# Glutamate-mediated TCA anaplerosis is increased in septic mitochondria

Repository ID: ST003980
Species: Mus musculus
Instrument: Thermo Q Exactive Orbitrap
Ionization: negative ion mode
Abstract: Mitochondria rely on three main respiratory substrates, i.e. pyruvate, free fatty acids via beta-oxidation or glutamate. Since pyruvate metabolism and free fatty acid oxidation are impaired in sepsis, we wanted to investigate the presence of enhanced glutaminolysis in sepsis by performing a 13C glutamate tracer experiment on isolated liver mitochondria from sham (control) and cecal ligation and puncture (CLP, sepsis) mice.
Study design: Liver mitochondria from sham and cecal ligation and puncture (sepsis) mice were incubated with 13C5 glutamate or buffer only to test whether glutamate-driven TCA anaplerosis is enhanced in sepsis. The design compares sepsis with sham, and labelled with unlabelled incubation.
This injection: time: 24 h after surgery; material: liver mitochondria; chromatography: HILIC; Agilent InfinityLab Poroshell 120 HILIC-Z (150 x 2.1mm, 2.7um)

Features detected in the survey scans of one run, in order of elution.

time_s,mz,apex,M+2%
117,102.976,1.2e6,-
117,222.029,3.5e5,-
119,267.147,6.8e5,-
120,230.115,2.7e5,-
121,223.021,1.0e6,-
121,166.994,5.3e5,-
121,142.991,5.0e5,-
121,138.999,4.6e5,-
123,101.025,7.1e5,-
123,179.015,3.9e6,-
123,148.044,1.4e6,5
123,207.010,9.0e5,-
123,114.056,6.9e5,-
123,164.999,5.7e5,-
123,192.994,2.6e5,-
124,203.104,8.9e5,-
124,328.066,2.5e5,-
124,258.988,2.5e5,-
125,417.138,5.9e5,-
126,181.010,3.1e6,-
126,79.957,7.8e5,-
126,256.992,3.9e5,-
126,249.979,3.6e5,-
126,232.976,3.1e5,-
126,291.989,2.4e5,-
126,137.004,2.2e5,-
130,402.135,1.6e6,-
130,387.115,9.3e5,-
130,102.976,7.5e5,-
131,683.225,7.4e5,8
131,892.293,2.4e5,-
133,205.066,3.3e5,-
133,235.076,2.4e5,-
134,244.131,8.2e5,-
135,258.147,7.6e5,-
136,75.009,8.1e5,-
137,320.174,2.5e5,-
138,130.088,2.8e6,-
138,208.071,2.9e5,-
139,208.061,3.5e5,-
139,141.017,3.1e6,-
139,122.025,8.0e5,-
140,130.088,4.4e6,-
145,472.205,3.2e5,-
147,208.071,2.9e5,-
147,267.099,2.3e5,-
148,173.093,9.7e5,-
149,181.010,1.5e6,-
149,208.060,3.3e5,-
149,251.104,4.1e5,-
151,208.061,3.1e5,-
154,212.076,5.3e6,-
157,208.061,3.1e5,-
158,181.010,1.2e6,-
159,79.957,3.1e5,-
162,180.067,3.2e6,-
165,452.136,1.3e6,-
165,212.091,1.0e6,-
166,159.103,1.6e6,-
166,89.025,6.8e5,-
167,141.017,3.0e6,-
168,453.139,2.2e5,-
169,279.040,3.1e5,-
169,141.017,2.9e6,-
169,243.063,6.0e5,-
170,283.165,2.4e5,-
171,361.142,2.8e5,-
173,187.109,3.4e6,-
173,208.071,2.2e5,-
175,217.120,2.7e6,-
176,217.120,3.1e6,-
176,173.093,7.3e5,-
176,231.136,4.6e5,-
176,151.026,2.4e5,-
181,141.017,3.3e6,-
181,79.957,3.0e5,-
181,208.071,2.3e5,-
184,244.131,5.2e5,-
185,203.104,3.3e5,-
185,208.061,2.3e5,-
187,79.957,2.8e5,-
187,240.136,2.4e5,-
187,127.015,1.1e6,-
188,208.061,2.4e5,-
189,141.017,4.1e6,-
189,121.030,1.0e6,-
191,201.125,3.4e5,-
195,219.081,7.1e5,-
197,141.017,4.2e6,-
197,79.957,2.8e5,-
197,208.060,2.4e5,-
201,208.071,2.2e5,-
201,118.030,3.2e5,-
202,94.030,8.0e5,-
204,99.009,2.4e5,-
204,79.957,3.2e5,-
204,116.929,2.4e5,-
206,235.076,4.1e5,-
207,99.009,2.2e5,-
211,156.013,7.8e5,-
215,217.004,1.0e6,-
215,156.103,1.0e6,-
215,87.045,8.7e5,-
215,99.009,2.5e5,-
216,214.182,2.4e5,-
216,141.017,4.3e6,1
216,159.103,1.4e6,-
216,127.015,1.0e6,-
217,244.131,1.2e6,-
217,127.002,8.1e5,-
217,201.026,3.7e5,-
219,141.017,3.8e6,-
220,290.069,2.2e6,-
220,276.053,5.8e5,-
220,102.976,2.2e5,-
220,372.072,2.2e5,-
221,550.182,7.5e5,6
222,79.957,3.7e6,-
222,209.063,2.5e6,-
222,453.204,3.7e5,-
222,178.958,2.1e5,-
222,290.069,2.7e6,-
222,148.041,1.1e6,-
222,140.108,8.0e5,-
222,127.015,7.4e5,-
222,122.025,6.8e5,-
222,208.057,5.3e5,-
222,101.025,4.8e5,-
222,179.015,4.4e5,-
223,79.957,4.5e6,-
223,208.060,2.7e6,-
223,208.055,4.3e5,-
223,418.136,2.2e5,-
223,208.058,1.1e6,-
224,102.976,2.1e6,-
224,141.017,1.6e6,-
224,156.013,8.0e5,-
224,134.047,6.9e5,-
224,207.193,3.5e5,-
225,93.973,2.4e5,-
225,99.009,2.3e5,-
226,114.056,5.5e5,-
226,93.973,3.8e5,-
226,208.082,3.7e5,-
226,207.985,3.1e5,-
227,328.066,3.1e5,-
227,417.123,2.4e5,-
227,439.120,4.4e6,-
227,211.064,1.8e6,-
227,292.042,5.4e5,-
228,159.103,8.8e5,-
228,208.944,3.3e5,-
229,156.103,8.8e5,-
229,148.041,8.6e5,-
230,159.103,9.9e5,-
230,127.015,7.6e5,-
230,208.038,3.3e5,-
231,207.192,3.9e5,-
232,134.047,7.4e5,-
232,208.047,3.2e5,-
232,208.023,2.1e5,-
233,210.069,5.1e6,-
233,93.973,4.9e5,-
233,417.132,4.3e5,-
233,148.041,9.5e5,-
234,159.103,7.8e5,-
234,208.145,4.4e5,-
234,208.044,2.4e5,-
234,208.035,2.3e5,-
235,156.013,7.6e5,-
235,307.991,6.0e5,-
235,208.091,3.1e5,-
236,121.030,6.8e5,-
236,206.050,6.2e5,-
236,207.194,5.7e5,-
236,93.972,5.2e5,-
237,156.103,1.2e6,-
237,140.108,9.6e5,-
237,208.079,8.3e5,-
237,127.015,7.2e5,-
237,114.056,7.0e5,-
237,417.126,3.9e5,-
237,417.124,3.6e5,-
237,212.065,3.4e5,-
237,122.025,4.6e5,-
237,330.062,2.5e5,-
238,93.972,6.1e5,-
238,209.066,3.1e6,-
238,81.953,3.6e5,-
239,209.072,7.6e5,-
240,440.124,7.4e5,-
240,208.942,5.3e5,-
240,441.116,4.2e5,-
241,207.194,5.8e5,-
241,159.103,8.2e5,-
241,208.095,4.1e5,-
241,81.953,3.5e5,-
242,546.290,2.3e6,10
242,207.987,3.9e5,-
242,208.022,2.9e5,-
243,93.973,6.1e5,-
243,222.045,5.5e5,-
244,419.134,3.5e6,-
244,148.041,9.9e5,-
244,156.013,7.0e5,-
244,159.103,7.8e5,-
244,417.126,4.6e5,-
244,211.072,4.5e5,-
245,114.056,6.3e5,-
245,81.953,2.8e5,-
245,208.474,2.2e5,-
246,208.060,4.6e6,-
246,206.050,7.2e5,-
246,121.030,6.2e5,-
248,208.061,4.9e6,-
248,114.056,6.2e5,-
249,101.025,6.5e5,-
249,122.025,5.6e5,-
249,151.063,5.1e5,-
249,127.015,6.6e5,-
250,114.056,7.6e5,-
250,94.030,7.2e5,-
251,291.072,3.2e5,-
251,208.039,2.1e5,-
252,476.147,3.5e5,-
252,103.040,6.3e5,-
252,618.347,3.4e5,-
253,133.052,3.4e5,-
254,217.120,2.2e6,-
254,267.074,9.0e5,-
254,670.173,3.5e5,-
255,79.957,2.9e6,-
255,290.069,2.8e6,-
255,426.193,9.7e5,-
255,121.030,7.6e5,-
256,151.063,4.7e6,-
256,467.220,5.5e5,-
256,510.204,2.2e5,-
256,372.072,2.5e5,-
257,360.136,6.4e5,-
257,276.053,6.0e5,5
257,301.131,4.7e5,-
257,141.017,3.5e6,-
259,217.004,9.4e5,-
259,87.045,1.1e6,-
260,141.017,4.3e6,-
260,217.120,3.9e6,-
260,187.109,9.0e5,-
260,404.100,2.2e5,-
260,133.052,2.4e6,-
260,121.030,9.3e5,-
260,156.013,9.0e5,-
260,382.118,7.7e5,-
260,223.021,2.6e5,-
264,127.002,6.9e5,-
264,99.009,2.1e5,-
265,267.099,8.9e5,-
265,255.048,4.3e5,-
266,133.052,4.3e6,-
266,159.103,1.4e6,-
267,141.017,4.2e6,-
267,127.015,1.2e6,-
268,133.052,4.3e6,-
268,99.009,2.2e5,-
273,106.070,2.2e6,-
274,151.060,2.6e5,-
277,258.147,2.6e6,-
278,106.070,3.0e6,-
279,259.150,3.2e5,-
281,106.070,3.1e6,-
281,122.025,8.5e5,-
281,233.066,7.4e5,-
283,369.079,4.8e5,-
284,249.031,2.1e5,-
286,106.070,3.6e6,-
286,141.017,3.0e6,-
286,127.015,1.0e6,-
286,493.180,2.4e5,-
289,521.150,2.6e5,-
290,267.147,2.3e5,-
293,214.071,3.6e5,-
294,99.009,2.5e5,-
296,164.072,2.1e6,-
300,249.092,1.6e6,5
300,308.126,5.8e5,-
300,106.070,4.2e6,-
300,156.103,1.6e6,-
300,148.041,1.1e6,-
300,116.929,3.2e5,-
302,106.070,4.0e6,-
303,262.087,3.3e5,-
304,267.099,6.2e5,-
305,94.030,7.8e5,-
306,213.079,8.6e5,-
306,114.056,8.0e5,-
306,237.089,5.8e5,-
309,281.115,1.3e6,-
309,219.081,8.5e5,-
309,141.104,2.6e5,-
310,232.139,1.2e6,-
310,251.104,7.0e5,-
311,405.188,4.6e5,-
313,169.099,3.4e5,-
314,143.119,4.7e5,-
314,102.976,4.3e5,-
316,283.128,2.2e5,-
322,202.128,1.2e6,-
322,181.010,3.7e5,-
323,157.135,3.1e5,-
323,301.131,2.3e5,-
324,258.147,2.4e6,-
324,300.194,3.4e5,-
326,217.120,3.3e6,-
327,179.015,2.6e5,-
329,127.015,9.9e5,-
330,221.025,3.0e5,-
331,208.065,1.5e6,-
331,132.049,6.6e5,-
337,165.075,1.2e6,-
337,147.045,6.3e5,6
337,151.066,6.2e5,-
337,246.075,2.5e5,-
337,338.124,2.1e5,-
338,208.085,2.4e6,-
339,203.068,2.0e6,2
342,89.025,7.0e5,-
343,173.045,2.8e6,-
343,75.009,8.9e5,-
343,244.131,2.3e6,-
343,213.125,3.0e5,-
344,189.052,7.3e5,-
346,347.097,1.5e6,-
347,114.056,6.5e5,-
347,187.109,4.6e5,-
348,231.136,2.8e6,-
348,140.108,1.5e6,-
348,156.103,1.4e6,-
348,132.049,7.1e5,-
348,132.030,4.0e5,-
350,217.083,2.6e6,-
350,151.060,7.7e5,-
350,499.168,2.9e5,-
350,222.100,1.2e6,-
351,215.141,2.7e6,-
351,122.025,7.7e5,-
351,233.066,6.8e5,-
351,127.015,9.9e5,-
353,222.100,1.8e6,-
353,132.049,7.2e5,-
353,216.144,2.9e5,-
353,173.093,2.8e5,-
354,127.015,9.2e5,-
354,159.078,4.4e5,-
355,391.136,3.2e5,-
357,153.067,1.2e6,-
357,87.045,1.0e6,-
359,148.041,7.3e5,-
359,133.050,2.8e5,-
359,132.049,1.1e6,-
359,322.188,4.8e5,-
360,152.060,6.3e5,-
362,132.049,1.8e6,-
362,105.066,4.9e5,-
363,146.046,1.2e6,-
364,140.108,1.5e6,-
364,157.091,9.2e5,-
364,128.036,5.2e5,-
364,233.078,2.0e6,-
364,238.095,1.0e6,-
365,105.066,1.4e6,-
365,219.063,2.2e6,-
365,150.523,4.3e5,-
365,151.604,2.9e5,-
366,87.045,1.3e6,-
366,75.009,7.9e5,-
366,89.025,7.2e5,-
366,302.130,1.3e6,-
366,89.043,4.7e5,-
366,455.204,3.5e5,-
366,305.138,2.8e5,-
367,132.049,4.8e6,-
367,146.046,2.9e6,-
367,134.036,1.2e6,-
367,607.273,1.1e6,-
367,683.307,8.9e5,-
367,149.056,7.7e5,-
367,128.036,7.1e5,-
367,151.605,5.3e5,-
367,134.049,5.2e5,-
367,104.054,3.1e5,-
367,910.403,2.3e5,-
367,131.046,2.1e5,-
367,758.337,2.1e5,-
368,759.341,1.9e6,-
368,911.407,1.6e6,4
368,150.523,5.6e5,-
368,834.872,5.2e5,-
368,758.839,4.7e5,-
368,910.905,4.6e5,-
368,102.056,3.7e5,-
